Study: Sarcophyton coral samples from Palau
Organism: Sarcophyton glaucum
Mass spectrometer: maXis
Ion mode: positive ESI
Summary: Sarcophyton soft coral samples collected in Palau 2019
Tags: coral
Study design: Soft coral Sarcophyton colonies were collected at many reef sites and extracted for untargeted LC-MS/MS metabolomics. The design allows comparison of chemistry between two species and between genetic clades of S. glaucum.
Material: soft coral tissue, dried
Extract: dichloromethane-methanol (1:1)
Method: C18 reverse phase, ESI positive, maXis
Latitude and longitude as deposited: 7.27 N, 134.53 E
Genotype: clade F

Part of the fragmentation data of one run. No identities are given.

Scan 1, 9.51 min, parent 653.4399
MZ | 175.0899 | 207.0809 | 293.1750 | 337.1677 | 338.1709 | 339.1762 | 353.1996 | 355.1797 | 397.1917 | 398.1952 | 399.2020 | 593.4169 | 594.4208 | 653.4393
intensity | 2 | 2 | 4 | 60 | 13 | 2 | 3 | 2 | 75 | 19 | 4 | 16 | 7 | 100

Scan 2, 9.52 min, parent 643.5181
MZ | 262.2385 | 263.2409 | 264.2536 | 280.2503 | 339.1811 | 341.1979 | 342.2016 | 355.1784 | 357.1947 | 358.1989 | 385.1908 | 387.2068 | 500.4798 | 501.4827 | 502.4937 | 503.5009 | 518.4917 | 519.4921 | 520.5043 | 625.5043 | 640.4464 | 641.4406
intensity | 70 | 14 | 11 | 29 | 12 | 41 | 8 | 8 | 30 | 8 | 14 | 9 | 100 | 43 | 19 | 8 | 97 | 40 | 30 | 8 | 19 | 88

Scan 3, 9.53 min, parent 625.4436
MZ | 355.1808 | 369.1956 | 370.1980 | 371.2097 | 393.9617 | 455.9841 | 475.9889 | 477.9840 | 540.0037 | 541.0056 | 558.0156 | 622.0288 | 623.0308 | 623.4281 | 625.4420
intensity | 3 | 25 | 6 | 4 | 3 | 2 | 3 | 4 | 14 | 2 | 4 | 100 | 24 | 3 | 19

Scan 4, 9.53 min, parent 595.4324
MZ | 105.0394 | 121.0725 | 133.0754 | 147.0907 | 171.0936 | 317.1990 | 319.2160 | 320.2228 | 323.1885 | 337.1661 | 338.1693 | 339.1837 | 340.1852 | 341.1988 | 342.2032 | 343.2135 | 344.2189 | 369.1974 | 592.4359 | 592.6729 | 593.4179 | 595.4327
intensity | 2 | 3 | 3 | 3 | 3 | 2 | 8 | 2 | 4 | 8 | 3 | 51 | 10 | 62 | 12 | 11 | 2 | 3 | 4 | 4 | 28 | 100

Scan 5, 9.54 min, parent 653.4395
MZ | 175.0896 | 207.0800 | 293.1755 | 337.1674 | 338.1707 | 339.1808 | 353.1988 | 397.1916 | 398.1949 | 399.2059 | 400.2097 | 514.4916 | 532.5072 | 593.4172 | 594.4202 | 595.4323 | 597.4448 | 650.5355 | 651.4548 | 653.4391
intensity | 2 | 3 | 5 | 75 | 17 | 5 | 4 | 90 | 24 | 15 | 3 | 2 | 2 | 20 | 8 | 3 | 2 | 3 | 2 | 100

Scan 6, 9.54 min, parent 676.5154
MZ | 133.0735 | 149.0693 | 157.0778 | 161.0745 | 163.0515 | 175.0896 | 203.0866 | 211.1297 | 264.2556 | 297.1720 | 308.2836 | 333.1946 | 369.1954 | 371.2097 | 417.2155 | 424.2838 | 530.5291 | 548.5393 | 549.5439 | 609.5080 | 673.5010 | 674.5018
intensity | 13 | 11 | 11 | 12 | 11 | 40 | 31 | 14 | 17 | 36 | 10 | 14 | 55 | 29 | 13 | 12 | 20 | 19 | 10 | 10 | 100 | 68

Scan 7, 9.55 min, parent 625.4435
MZ | 355.1802 | 369.1954 | 370.2001 | 371.2070 | 393.9642 | 415.9666 | 475.9887 | 477.9851 | 540.0034 | 541.0086 | 558.0164 | 569.4183 | 622.0287 | 623.0319 | 623.4263 | 625.4434
intensity | 7 | 43 | 11 | 4 | 3 | 2 | 4 | 4 | 13 | 3 | 4 | 3 | 100 | 24 | 4 | 44

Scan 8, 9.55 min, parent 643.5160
MZ | 262.2377 | 263.2420 | 264.2541 | 280.2504 | 327.2177 | 339.1821 | 341.1984 | 355.1792 | 356.1837 | 357.1901 | 384.2139 | 385.1904 | 386.1938 | 387.2063 | 500.4781 | 501.4820 | 502.4940 | 518.4908 | 519.4943 | 520.5045 | 640.4444 | 641.4361
intensity | 64 | 8 | 22 | 28 | 8 | 29 | 21 | 38 | 12 | 10 | 13 | 25 | 9 | 9 | 98 | 37 | 34 | 98 | 42 | 28 | 36 | 100

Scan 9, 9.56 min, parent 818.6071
MZ | 86.0634 | 104.0759 | 132.0758 | 146.9566 | 184.0522 | 613.5541 | 614.5607 | 635.5390 | 636.5427 | 747.5038 | 748.5098 | 749.5113 | 759.5336 | 760.5372 | 761.5394 | 798.5920 | 799.5969 | 800.6055 | 815.5829 | 815.6285 | 816.6021 | 818.6072
intensity | 7 | 16 | 8 | 20 | 98 | 12 | 7 | 26 | 10 | 51 | 23 | 7 | 88 | 44 | 12 | 35 | 20 | 6 | 11 | 11 | 100 | 72

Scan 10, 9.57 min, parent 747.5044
MZ | 184.0522 | 185.0559 | 313.2627 | 491.2585 | 492.2620 | 497.3058 | 498.3087 | 744.5917 | 745.5982 | 747.5043
intensity | 64 | 5 | 3 | 8 | 2 | 19 | 5 | 3 | 2 | 100

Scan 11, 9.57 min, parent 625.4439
MZ | 355.1785 | 369.1953 | 370.1984 | 371.2032 | 393.9630 | 477.9833 | 540.0040 | 558.0165 | 569.4170 | 622.0288 | 623.0317 | 623.4288 | 625.4438
intensity | 7 | 100 | 23 | 4 | 2 | 3 | 9 | 3 | 2 | 68 | 16 | 3 | 39

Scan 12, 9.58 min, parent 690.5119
MZ | 152.0433 | 166.0610 | 275.1848 | 374.2950 | 375.2995 | 376.3108 | 438.2962 | 439.2987 | 440.2970 | 555.4745 | 610.5182 | 626.5121 | 627.5157 | 628.5211 | 675.4924 | 687.4793 | 688.4357 | 688.4865 | 690.5117
intensity | 1 | 1 | 2 | 13 | 4 | 1 | 32 | 7 | 2 | 1 | 1 | 27 | 12 | 3 | 1 | 3 | 1 | 1 | 100

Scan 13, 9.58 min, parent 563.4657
MZ | 95.0528 | 121.0722 | 123.0886 | 130.0594 | 135.0904 | 145.0775 | 149.1082 | 159.0945 | 173.1084 | 215.1621 | 233.1739 | 239.2210 | 257.2320 | 282.2653 | 305.1612 | 307.2155 | 308.2180 | 310.3000 | 313.2618 | 314.2666 | 337.1672 | 561.4143
intensity | 8 | 7 | 7 | 15 | 17 | 5 | 16 | 6 | 7 | 19 | 18 | 5 | 7 | 7 | 6 | 19 | 6 | 5 | 100 | 21 | 15 | 20

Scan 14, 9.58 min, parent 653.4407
MZ | 119.0569 | 271.1920 | 337.1680 | 338.1735 | 339.1831 | 340.1862 | 397.1924 | 398.1967 | 399.2072 | 400.2096 | 401.2214 | 514.4990 | 532.5093 | 593.4185 | 594.4200 | 595.4324 | 596.4398 | 650.5346 | 651.4279 | 651.4577 | 651.5355 | 653.4410
intensity | 5 | 6 | 36 | 8 | 72 | 13 | 55 | 14 | 100 | 19 | 7 | 8 | 7 | 15 | 8 | 19 | 9 | 11 | 7 | 7 | 5 | 78

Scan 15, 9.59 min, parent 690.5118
MZ | 152.0439 | 275.1845 | 358.2979 | 374.2958 | 375.2989 | 376.3078 | 438.2957 | 439.2993 | 440.2955 | 469.3951 | 555.4688 | 610.5154 | 626.5123 | 627.5150 | 628.5195 | 675.4896 | 687.4846 | 690.5114
intensity | 2 | 2 | 1 | 17 | 4 | 2 | 37 | 10 | 3 | 1 | 1 | 1 | 28 | 14 | 3 | 1 | 1 | 100

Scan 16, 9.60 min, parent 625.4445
MZ | 351.1825 | 369.1955 | 370.1990 | 371.2040 | 477.9836 | 540.0032 | 558.0143 | 622.0288 | 623.0311 | 625.4435
intensity | 2 | 100 | 23 | 4 | 3 | 7 | 2 | 57 | 14 | 15

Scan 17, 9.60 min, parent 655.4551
MZ | 207.0795 | 271.1907 | 276.2563 | 295.1906 | 337.1678 | 338.1722 | 339.1835 | 340.1865 | 341.1962 | 397.1924 | 398.1953 | 399.2066 | 400.2110 | 401.2215 | 514.4956 | 532.5043 | 593.4197 | 595.4318 | 596.4362 | 597.4452 | 653.4402 | 655.4545
intensity | 3 | 3 | 2 | 2 | 16 | 3 | 51 | 13 | 3 | 22 | 4 | 76 | 20 | 7 | 4 | 5 | 5 | 14 | 6 | 2 | 30 | 100

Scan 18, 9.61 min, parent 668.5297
MZ | 90.0037 | 108.0171 | 147.9881 | 261.0952 | 297.1942 | 334.3018 | 352.3113 | 353.3162 | 388.1959 | 398.3029 | 413.1881 | 416.3135 | 417.3144 | 540.4764 | 541.4823 | 542.4881 | 558.4835 | 559.4833 | 560.5079 | 665.4943 | 666.4445 | 666.5094
intensity | 5 | 20 | 10 | 3 | 2 | 8 | 100 | 20 | 4 | 5 | 2 | 32 | 9 | 5 | 4 | 3 | 5 | 3 | 4 | 7 | 3 | 6

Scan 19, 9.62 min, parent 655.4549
MZ | 207.0802 | 276.2561 | 293.1754 | 337.1678 | 338.1708 | 339.1830 | 340.1869 | 341.1986 | 353.1995 | 397.1916 | 398.1945 | 399.2072 | 400.2093 | 401.2205 | 514.4933 | 532.5054 | 593.4178 | 594.4201 | 595.4322 | 596.4384 | 653.4398 | 655.4539
intensity | 3 | 3 | 5 | 53 | 12 | 31 | 8 | 6 | 4 | 64 | 17 | 40 | 8 | 8 | 4 | 5 | 17 | 7 | 8 | 3 | 100 | 54

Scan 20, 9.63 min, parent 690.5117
MZ | 275.1869 | 297.1694 | 325.2625 | 357.2292 | 374.2960 | 375.2983 | 376.3072 | 385.2269 | 431.2384 | 438.2955 | 439.2986 | 440.2965 | 460.2166 | 626.5115 | 627.5167 | 628.5234 | 629.4772 | 630.5421 | 687.4769 | 688.4500 | 688.4847 | 690.5107
intensity | 2 | 2 | 3 | 3 | 17 | 2 | 3 | 6 | 2 | 35 | 9 | 3 | 2 | 28 | 12 | 3 | 2 | 6 | 12 | 7 | 8 | 100

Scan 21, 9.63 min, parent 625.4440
MZ | 325.2039 | 331.9426 | 351.1832 | 369.1950 | 370.1984 | 371.2056 | 393.9627 | 455.9842 | 475.9898 | 477.9851 | 540.0038 | 541.0079 | 558.0118 | 622.0289 | 623.0320 | 623.4302 | 625.4432
intensity | 3 | 2 | 3 | 90 | 19 | 4 | 4 | 2 | 3 | 5 | 13 | 2 | 4 | 100 | 25 | 5 | 38

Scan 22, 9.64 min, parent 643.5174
MZ | 262.2387 | 263.2416 | 264.2542 | 280.2511 | 341.2009 | 353.2012 | 354.2051 | 357.1936 | 387.2079 | 389.2188 | 500.4803 | 501.4844 | 502.4950 | 503.4983 | 518.4907 | 519.4939 | 520.5071 | 521.5109 | 583.4315 | 584.4368 | 640.4506 | 641.4518
intensity | 55 | 11 | 67 | 39 | 25 | 15 | 12 | 16 | 16 | 15 | 100 | 33 | 93 | 24 | 95 | 35 | 89 | 24 | 23 | 12 | 49 | 60

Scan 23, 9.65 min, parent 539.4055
MZ | 81.0357 | 105.0388 | 107.0555 | 119.0569 | 131.0572 | 133.0764 | 143.0596 | 145.0758 | 147.0904 | 159.0924 | 161.1112 | 173.1100 | 185.1129 | 209.1158 | 223.1309 | 265.1813 | 282.2666 | 283.1541 | 284.1571 | 285.1674 | 536.6127 | 539.4047
intensity | 1 | 1 | 1 | 1 | 1 | 1 | 1 | 1 | 1 | 1 | 1 | 1 | 1 | 1 | 1 | 1 | 1 | 19 | 3 | 1 | 1 | 100

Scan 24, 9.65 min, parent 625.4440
MZ | 339.1840 | 351.1833 | 367.1783 | 369.1953 | 370.1988 | 371.2059 | 393.9627 | 415.9646 | 475.9912 | 477.9840 | 540.0031 | 541.0071 | 558.0152 | 622.0288 | 623.0315 | 623.4293 | 625.4423
intensity | 4 | 3 | 3 | 86 | 21 | 4 | 3 | 2 | 3 | 6 | 13 | 3 | 5 | 100 | 24 | 6 | 35

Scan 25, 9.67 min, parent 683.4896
MZ | 124.0146 | 151.0503 | 163.0514 | 165.0681 | 177.0688 | 191.0862 | 203.0878 | 205.1034 | 255.1582 | 273.1365 | 273.1708 | 283.1549 | 301.1683 | 302.1706 | 315.1849 | 333.1956 | 334.2006 | 335.2025 | 351.2827 | 432.3089 | 681.4767 | 683.4893
intensity | 6 | 9 | 11 | 21 | 11 | 5 | 12 | 4 | 4 | 4 | 9 | 13 | 33 | 7 | 3 | 100 | 22 | 3 | 6 | 4 | 5 | 7

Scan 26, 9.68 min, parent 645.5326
MZ | 121.0717 | 262.2380 | 263.2418 | 264.2536 | 265.2582 | 280.2499 | 281.2541 | 387.2056 | 389.2221 | 500.4794 | 501.4836 | 502.4941 | 503.5008 | 504.5036 | 518.4902 | 519.4918 | 520.5061 | 521.5109 | 522.5167 | 627.5250 | 642.4736 | 643.4552
intensity | 6 | 35 | 9 | 69 | 16 | 38 | 9 | 6 | 6 | 58 | 20 | 89 | 36 | 6 | 58 | 20 | 100 | 38 | 8 | 5 | 17 | 37

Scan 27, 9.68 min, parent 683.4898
MZ | 124.0143 | 151.0502 | 163.0518 | 165.0675 | 177.0692 | 189.0693 | 191.0866 | 203.0874 | 205.1040 | 273.1704 | 283.1564 | 301.1679 | 302.1716 | 315.1861 | 322.3003 | 333.1957 | 334.1993 | 335.2043 | 351.2820 | 681.4739 | 681.5110 | 683.4858
intensity | 8 | 9 | 11 | 22 | 11 | 4 | 6 | 13 | 5 | 13 | 16 | 36 | 5 | 4 | 4 | 100 | 28 | 4 | 4 | 6 | 5 | 8

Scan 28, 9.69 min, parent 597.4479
MZ | 145.0772 | 159.0927 | 289.1626 | 291.1419 | 323.1854 | 327.2169 | 339.1834 | 340.1902 | 341.1995 | 342.2011 | 343.2139 | 344.2148 | 345.1954 | 345.2263 | 553.4566 | 579.4260 | 581.4553 | 594.4205 | 594.5173 | 595.3062 | 595.4307 | 597.4476
intensity | 2 | 2 | 2 | 2 | 4 | 2 | 22 | 4 | 39 | 8 | 16 | 3 | 3 | 2 | 2 | 3 | 2 | 4 | 2 | 2 | 59 | 100

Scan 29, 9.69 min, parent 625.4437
MZ | 339.1833 | 369.1949 | 370.1993 | 371.2106 | 393.9628 | 455.9820 | 475.9899 | 477.9852 | 540.0045 | 541.0069 | 558.0154 | 622.0284 | 623.0324 | 623.4292 | 625.4435
intensity | 5 | 14 | 3 | 3 | 3 | 3 | 4 | 5 | 13 | 2 | 3 | 100 | 24 | 5 | 18

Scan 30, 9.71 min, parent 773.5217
MZ | 184.0522 | 185.0556 | 223.0469 | 281.0350 | 299.0499 | 313.2641 | 355.0598 | 359.0207 | 371.0940 | 428.3683 | 429.0821 | 469.3094 | 497.3049 | 498.3105 | 517.2750 | 518.2771 | 770.5366 | 770.6047 | 771.5489 | 771.6115 | 773.5204
intensity | 50 | 4 | 3 | 1 | 3 | 2 | 6 | 2 | 2 | 1 | 1 | 1 | 16 | 4 | 7 | 2 | 1 | 2 | 2 | 3 | 100

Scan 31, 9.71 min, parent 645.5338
MZ | 262.2383 | 264.2541 | 265.2572 | 280.2497 | 281.2545 | 341.1971 | 387.2094 | 394.2667 | 500.4792 | 501.4819 | 502.4950 | 503.4992 | 504.5006 | 518.4894 | 519.4962 | 520.5063 | 521.5102 | 522.5211 | 582.4826 | 627.5240 | 642.4783 | 643.4570
intensity | 36 | 79 | 17 | 42 | 8 | 12 | 11 | 7 | 53 | 19 | 97 | 39 | 7 | 48 | 16 | 100 | 38 | 7 | 10 | 6 | 14 | 38

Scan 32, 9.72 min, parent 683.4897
MZ | 151.0513 | 163.0513 | 165.0677 | 177.0709 | 191.0867 | 203.0874 | 205.1067 | 273.1344 | 273.1710 | 283.1578 | 301.1674 | 302.1726 | 322.3010 | 323.3057 | 333.1959 | 334.1981 | 351.2816 | 386.3034 | 429.2141 | 681.4786 | 681.4980 | 683.4828
intensity | 12 | 13 | 20 | 13 | 7 | 11 | 6 | 5 | 14 | 11 | 34 | 7 | 15 | 5 | 100 | 25 | 8 | 6 | 5 | 7 | 7 | 12

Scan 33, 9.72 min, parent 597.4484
MZ | 147.0925 | 159.0924 | 237.0574 | 289.1642 | 325.2036 | 339.1830 | 340.1853 | 341.1986 | 342.2023 | 343.1773 | 343.2160 | 344.2154 | 345.2296 | 348.2784 | 537.3892 | 551.4387 | 553.4573 | 577.4235 | 579.4366 | 594.4229 | 595.4327 | 597.4462
intensity | 2 | 2 | 2 | 4 | 2 | 30 | 6 | 47 | 12 | 3 | 16 | 4 | 8 | 3 | 2 | 4 | 2 | 2 | 2 | 5 | 69 | 100

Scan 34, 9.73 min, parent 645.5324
MZ | 262.2381 | 264.2547 | 265.2559 | 280.2503 | 281.2542 | 330.2663 | 387.2081 | 388.2105 | 394.2682 | 500.4790 | 501.4829 | 502.4952 | 503.4996 | 504.5031 | 518.4915 | 519.4958 | 520.5058 | 521.5098 | 582.4830 | 583.4811 | 642.4724 | 643.4570
intensity | 21 | 82 | 13 | 39 | 10 | 7 | 17 | 8 | 15 | 36 | 15 | 91 | 38 | 7 | 29 | 15 | 100 | 42 | 16 | 9 | 17 | 59

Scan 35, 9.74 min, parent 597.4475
MZ | 119.0568 | 133.0742 | 145.0766 | 159.0946 | 237.0557 | 323.1852 | 325.2022 | 339.1837 | 340.1863 | 341.1989 | 342.2025 | 343.2148 | 344.2183 | 345.2304 | 348.2781 | 369.1972 | 371.2130 | 579.4398 | 581.4533 | 594.4208 | 595.4323 | 597.4481
intensity | 3 | 3 | 3 | 2 | 3 | 3 | 3 | 32 | 6 | 64 | 14 | 23 | 5 | 6 | 3 | 4 | 2 | 3 | 2 | 5 | 62 | 100

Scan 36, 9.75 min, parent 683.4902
MZ | 151.0526 | 163.0524 | 165.0677 | 177.0697 | 191.0865 | 203.0869 | 273.1722 | 283.1585 | 301.1675 | 315.1848 | 333.1957 | 334.1994 | 431.2339 | 433.2631 | 623.4662 | 625.4492 | 680.5157 | 680.5916 | 681.4716 | 681.5081 | 681.5756 | 683.4963
intensity | 11 | 13 | 28 | 13 | 14 | 12 | 10 | 10 | 24 | 6 | 100 | 21 | 10 | 29 | 6 | 9 | 15 | 14 | 28 | 22 | 9 | 35

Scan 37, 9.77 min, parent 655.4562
MZ | 207.0779 | 271.1952 | 295.1942 | 337.1682 | 339.1832 | 340.1877 | 341.1974 | 353.1984 | 355.2163 | 397.1914 | 397.2277 | 399.2081 | 400.2110 | 401.2151 | 514.4992 | 532.5050 | 593.4181 | 595.4329 | 596.4358 | 597.4407 | 653.4617 | 655.4550
intensity | 2 | 2 | 3 | 2 | 50 | 9 | 2 | 2 | 2 | 3 | 2 | 59 | 16 | 4 | 2 | 2 | 2 | 11 | 5 | 4 | 9 | 100

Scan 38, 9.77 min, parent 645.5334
MZ | 121.0729 | 256.2473 | 262.2382 | 264.2545 | 265.2583 | 280.2501 | 281.2539 | 341.1985 | 387.2067 | 388.2118 | 500.4786 | 501.4826 | 502.4953 | 503.4983 | 504.5053 | 518.4911 | 519.4963 | 520.5067 | 521.5096 | 522.5128 | 642.4796 | 643.4581
intensity | 6 | 6 | 13 | 69 | 17 | 29 | 7 | 12 | 34 | 7 | 25 | 10 | 87 | 35 | 6 | 26 | 10 | 100 | 39 | 7 | 19 | 84

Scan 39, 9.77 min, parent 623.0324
MZ | 84.9947 | 289.9318 | 331.9442 | 339.1830 | 351.9500 | 367.1808 | 369.1958 | 370.1994 | 371.2102 | 372.2146 | 393.9647 | 413.9694 | 415.9672 | 455.9830 | 475.9908 | 477.9844 | 540.0040 | 541.0066 | 558.0148 | 620.4744 | 621.4484 | 623.0319
intensity | 3 | 3 | 5 | 3 | 2 | 8 | 14 | 2 | 100 | 6 | 7 | 5 | 4 | 6 | 8 | 13 | 40 | 4 | 11 | 3 | 5 | 49

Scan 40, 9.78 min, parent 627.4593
MZ | 84.9949 | 341.1966 | 369.1960 | 371.2107 | 372.2148 | 373.2261 | 374.2281 | 624.0309 | 624.4351 | 624.5190 | 625.4420 | 625.5211 | 627.4574
intensity | 3 | 3 | 4 | 100 | 22 | 21 | 4 | 2 | 6 | 9 | 13 | 5 | 17

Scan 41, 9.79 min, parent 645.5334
MZ | 256.2491 | 262.2378 | 264.2535 | 265.2566 | 280.2505 | 341.2005 | 342.2054 | 386.2303 | 387.2066 | 500.4780 | 501.4842 | 502.4954 | 503.4984 | 518.4891 | 519.4932 | 520.5058 | 521.5102 | 522.5122 | 583.4490 | 627.5201 | 642.4784 | 643.4554
intensity | 6 | 19 | 79 | 13 | 38 | 28 | 6 | 6 | 21 | 29 | 9 | 100 | 43 | 28 | 8 | 94 | 40 | 9 | 7 | 6 | 25 | 76

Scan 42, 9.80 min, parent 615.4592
MZ | 84.9949 | 121.0716 | 297.1931 | 356.2188 | 357.1941 | 358.1979 | 359.2113 | 360.2199 | 361.2755 | 612.4612 | 612.5201 | 613.4446 | 615.4589
intensity | 4 | 2 | 5 | 2 | 21 | 4 | 6 | 2 | 9 | 13 | 24 | 100 | 66

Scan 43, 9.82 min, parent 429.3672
MZ | 135.0534 | 137.0702 | 149.0718 | 159.0934 | 163.0891 | 165.0680 | 166.0710 | 167.0478 | 173.1101 | 175.0892 | 177.0697 | 177.1071 | 189.1056 | 191.0866 | 201.1098 | 205.1029 | 206.1071 | 215.1234 | 219.1198 | 233.1363 | 427.2927 | 429.3665
intensity | 3 | 9 | 9 | 3 | 16 | 100 | 11 | 3 | 3 | 7 | 19 | 3 | 5 | 15 | 5 | 19 | 3 | 4 | 11 | 5 | 3 | 16

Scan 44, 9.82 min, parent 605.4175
MZ | 107.0564 | 119.0572 | 133.0751 | 147.0912 | 159.0918 | 171.0936 | 173.1094 | 197.1119 | 253.1795 | 325.2012 | 346.1960 | 351.1855 | 351.2411 | 352.1868 | 352.2470 | 353.1991 | 354.2038 | 355.2124 | 602.4503 | 603.4046 | 603.4582 | 605.4175
intensity | 4 | 5 | 4 | 4 | 6 | 4 | 4 | 5 | 4 | 4 | 4 | 6 | 39 | 5 | 5 | 100 | 26 | 4 | 30 | 26 | 29 | 28

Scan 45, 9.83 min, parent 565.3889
MZ | 95.0532 | 119.0567 | 130.0584 | 135.0896 | 145.0752 | 157.0771 | 159.0938 | 163.0894 | 171.0946 | 205.1017 | 265.1279 | 282.2658 | 309.1717 | 310.1734 | 310.2966 | 311.1505 | 311.1844 | 313.1665 | 313.2011 | 562.4514 | 563.3984 | 563.4556
intensity | 11 | 11 | 23 | 15 | 14 | 15 | 12 | 12 | 16 | 10 | 12 | 17 | 100 | 21 | 11 | 11 | 14 | 12 | 16 | 14 | 23 | 14

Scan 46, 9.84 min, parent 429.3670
MZ | 135.0535 | 137.0699 | 139.0489 | 149.0714 | 151.0503 | 163.0886 | 165.0678 | 166.0715 | 167.0481 | 173.1098 | 175.0892 | 177.0696 | 177.1050 | 187.0909 | 189.1068 | 191.0865 | 201.1080 | 205.1031 | 215.1242 | 219.1201 | 233.1366 | 429.3675
intensity | 3 | 4 | 3 | 13 | 3 | 19 | 100 | 10 | 3 | 2 | 6 | 17 | 4 | 3 | 3 | 16 | 4 | 15 | 2 | 10 | 4 | 14

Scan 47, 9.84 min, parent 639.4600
MZ | 311.1882 | 325.2016 | 337.1674 | 339.2906 | 355.1792 | 356.1828 | 357.1860 | 369.1954 | 382.2303 | 383.2132 | 385.2267 | 387.2085 | 500.4792 | 518.4902 | 579.4369 | 581.4513 | 621.4473 | 636.4653 | 636.5197 | 637.4424 | 637.5226 | 639.4594
intensity | 6 | 2 | 6 | 2 | 79 | 17 | 3 | 3 | 2 | 2 | 5 | 8 | 3 | 2 | 2 | 2 | 3 | 2 | 4 | 6 | 3 | 100

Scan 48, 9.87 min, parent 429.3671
MZ | 109.0708 | 137.0692 | 149.0713 | 159.0928 | 163.0885 | 165.0678 | 166.0715 | 173.1091 | 175.0895 | 177.0689 | 177.1072 | 178.0737 | 187.0901 | 191.0861 | 201.1077 | 205.1028 | 206.1069 | 215.1252 | 219.1199 | 233.1358 | 275.1876 | 429.3670
intensity | 3 | 5 | 13 | 3 | 19 | 100 | 12 | 3 | 6 | 17 | 3 | 3 | 3 | 19 | 4 | 13 | 2 | 2 | 9 | 3 | 3 | 13

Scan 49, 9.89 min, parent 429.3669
MZ | 95.0527 | 109.0705 | 137.0709 | 139.0488 | 149.0716 | 151.0490 | 163.0879 | 165.0679 | 166.0708 | 175.0902 | 177.0694 | 177.1054 | 187.0905 | 191.0861 | 201.1101 | 204.0938 | 205.1032 | 219.1188 | 233.1372 | 247.1549 | 401.3346 | 429.3669
intensity | 3 | 3 | 6 | 3 | 9 | 3 | 16 | 100 | 8 | 5 | 17 | 3 | 3 | 15 | 4 | 3 | 17 | 10 | 5 | 3 | 3 | 13

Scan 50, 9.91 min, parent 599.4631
MZ | 133.0735 | 157.0774 | 159.0908 | 171.0933 | 197.1133 | 199.1270 | 225.1478 | 265.1831 | 325.2050 | 341.1984 | 342.2028 | 343.2160 | 344.2174 | 345.2277 | 346.2323 | 537.3912 | 555.4718 | 556.4788 | 581.4484 | 596.4359 | 597.4481 | 599.4606
intensity | 3 | 4 | 3 | 3 | 3 | 2 | 2 | 2 | 3 | 29 | 7 | 24 | 8 | 13 | 3 | 3 | 10 | 5 | 3 | 14 | 93 | 100

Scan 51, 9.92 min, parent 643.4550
MZ | 262.2375 | 264.2545 | 265.2567 | 280.2504 | 281.2536 | 353.2012 | 357.1956 | 385.2281 | 387.2078 | 500.4784 | 502.4954 | 503.5000 | 518.4899 | 520.5067 | 521.5090 | 567.4384 | 568.4398 | 581.4509 | 583.4650 | 640.4661 | 641.4726 | 643.4547
intensity | 1 | 7 | 1 | 3 | 1 | 1 | 2 | 1 | 1 | 2 | 9 | 3 | 2 | 10 | 3 | 3 | 1 | 1 | 1 | 1 | 6 | 100

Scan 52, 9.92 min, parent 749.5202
MZ | 184.0521 | 185.0552 | 186.0587 | 239.2193 | 313.2630 | 314.2675 | 361.2657 | 491.2798 | 493.2737 | 494.2782 | 496.3048 | 497.3041 | 498.3104 | 499.3086 | 579.4354 | 581.4473 | 687.5006 | 688.5481 | 689.5526 | 746.5903 | 747.6000 | 749.5202
intensity | 19 | 1 | 1 | 1 | 2 | 1 | 1 | 1 | 6 | 2 | 1 | 14 | 5 | 1 | 1 | 1 | 1 | 2 | 1 | 4 | 3 | 100

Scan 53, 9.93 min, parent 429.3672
MZ | 81.0341 | 95.0536 | 121.0748 | 137.0698 | 139.0492 | 149.0719 | 163.0883 | 165.0680 | 166.0714 | 175.0898 | 177.0697 | 179.0833 | 187.0901 | 189.1032 | 191.0860 | 201.1090 | 205.1029 | 219.1186 | 233.1354 | 247.1540 | 275.1870 | 429.3670
intensity | 3 | 3 | 3 | 4 | 3 | 13 | 15 | 100 | 12 | 4 | 16 | 3 | 4 | 3 | 21 | 5 | 15 | 12 | 3 | 3 | 5 | 11

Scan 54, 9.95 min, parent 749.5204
MZ | 184.0523 | 239.2215 | 313.2624 | 314.2657 | 475.3240 | 493.2741 | 494.2781 | 497.3058 | 498.3090 | 499.3113 | 746.5985 | 747.5318 | 749.5202
intensity | 4 | 1 | 2 | 1 | 1 | 6 | 2 | 14 | 5 | 1 | 1 | 1 | 100

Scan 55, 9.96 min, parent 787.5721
MZ | 184.0526 | 217.1777 | 235.1887 | 309.2310 | 310.2352 | 313.2626 | 314.2662 | 315.2679 | 547.4702 | 548.4731
intensity | 4 | 3 | 5 | 24 | 4 | 100 | 21 | 3 | 15 | 6

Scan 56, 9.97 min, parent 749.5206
MZ | 91.0061 | 127.0116 | 184.0522 | 185.0205 | 185.0576 | 239.2207 | 243.0678 | 309.2319 | 313.2635 | 314.2678 | 475.3253 | 493.2746 | 494.2789 | 495.2819 | 497.3054 | 498.3086 | 499.3119 | 746.5954 | 747.5438 | 747.5941 | 749.5203
intensity | 1 | 1 | 8 | 1 | 1 | 1 | 1 | 1 | 2 | 1 | 1 | 8 | 2 | 1 | 18 | 5 | 1 | 1 | 1 | 1 | 100

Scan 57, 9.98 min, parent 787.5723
MZ | 95.0534 | 184.0528 | 217.1775 | 235.1897 | 239.2230 | 309.2310 | 310.2374 | 313.2622 | 314.2665 | 315.2701 | 428.3701 | 547.4709 | 548.4709 | 561.4521 | 785.6038
intensity | 2 | 11 | 4 | 4 | 2 | 20 | 4 | 100 | 22 | 3 | 3 | 14 | 4 | 4 | 3

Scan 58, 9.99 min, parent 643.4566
MZ | 108.0179 | 262.2369 | 264.2538 | 265.2581 | 280.2496 | 325.2032 | 352.3120 | 353.3152 | 385.2257 | 386.2304 | 416.3139 | 500.4812 | 502.4950 | 503.4987 | 518.4894 | 520.5058 | 521.5101 | 581.4517 | 582.4579 | 640.4647 | 641.4752 | 643.4557
intensity | 5 | 7 | 42 | 8 | 20 | 5 | 29 | 4 | 15 | 4 | 10 | 9 | 52 | 12 | 11 | 60 | 14 | 12 | 6 | 11 | 74 | 100

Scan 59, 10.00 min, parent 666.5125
MZ | 147.9894 | 152.0427 | 347.2099 | 355.2176 | 374.2944 | 375.2985 | 376.3109 | 438.2969 | 439.2987 | 440.2966 | 531.4741 | 542.4918 | 543.4927 | 560.5032 | 561.5037 | 602.5121 | 603.5146 | 604.5178 | 611.4610 | 651.4971 | 663.5096 | 666.5118
intensity | 5 | 2 | 2 | 4 | 17 | 4 | 3 | 36 | 10 | 3 | 2 | 4 | 2 | 4 | 2 | 32 | 13 | 3 | 3 | 2 | 3 | 100

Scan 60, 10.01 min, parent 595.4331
MZ | 107.0551 | 133.0745 | 145.0766 | 175.1269 | 307.1939 | 325.2043 | 326.2061 | 337.1688 | 338.1768 | 339.1835 | 340.1865 | 341.2000 | 342.2022 | 343.2157 | 344.2228 | 353.1974 | 579.4363 | 592.4044 | 592.4737 | 593.4146 | 593.6801 | 595.4331
intensity | 2 | 2 | 2 | 2 | 2 | 16 | 3 | 10 | 1 | 21 | 3 | 13 | 2 | 13 | 2 | 2 | 2 | 14 | 4 | 30 | 2 | 100

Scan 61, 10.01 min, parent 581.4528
MZ | 81.0351 | 119.0557 | 121.0720 | 133.0749 | 159.0959 | 161.1072 | 171.0938 | 173.1085 | 185.1120 | 323.1878 | 324.1923 | 325.2033 | 326.2075 | 327.1815 | 327.2182 | 328.2214 | 329.1984 | 578.4255 | 578.5812 | 579.4365 | 579.5924 | 581.4521
intensity | 2 | 3 | 2 | 3 | 3 | 2 | 3 | 2 | 2 | 17 | 4 | 34 | 7 | 3 | 20 | 5 | 2 | 5 | 3 | 42 | 2 | 100

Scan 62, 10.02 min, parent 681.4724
MZ | 175.0910 | 207.0802 | 293.1750 | 322.2978 | 337.1686 | 338.1709 | 339.1767 | 353.2017 | 397.1913 | 398.1944 | 399.1984 | 422.2597 | 454.2945 | 612.4972 | 613.5004 | 621.4487 | 622.4557 | 623.4654 | 625.4461 | 678.5096 | 679.4998 | 681.4717
intensity | 3 | 2 | 4 | 2 | 43 | 7 | 3 | 3 | 69 | 20 | 4 | 2 | 2 | 15 | 7 | 16 | 6 | 3 | 2 | 8 | 7 | 100

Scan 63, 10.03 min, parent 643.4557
MZ | 108.0180 | 264.2551 | 265.2551 | 280.2502 | 352.3116 | 353.3164 | 371.2111 | 385.2261 | 387.2057 | 388.2108 | 416.3123 | 459.3433 | 500.4802 | 502.4957 | 503.5013 | 518.4891 | 520.5057 | 521.5093 | 581.4536 | 640.4659 | 641.4755 | 643.4552
intensity | 1 | 4 | 1 | 1 | 3 | 1 | 1 | 1 | 2 | 1 | 1 | 1 | 1 | 5 | 1 | 1 | 5 | 1 | 1 | 1 | 5 | 100
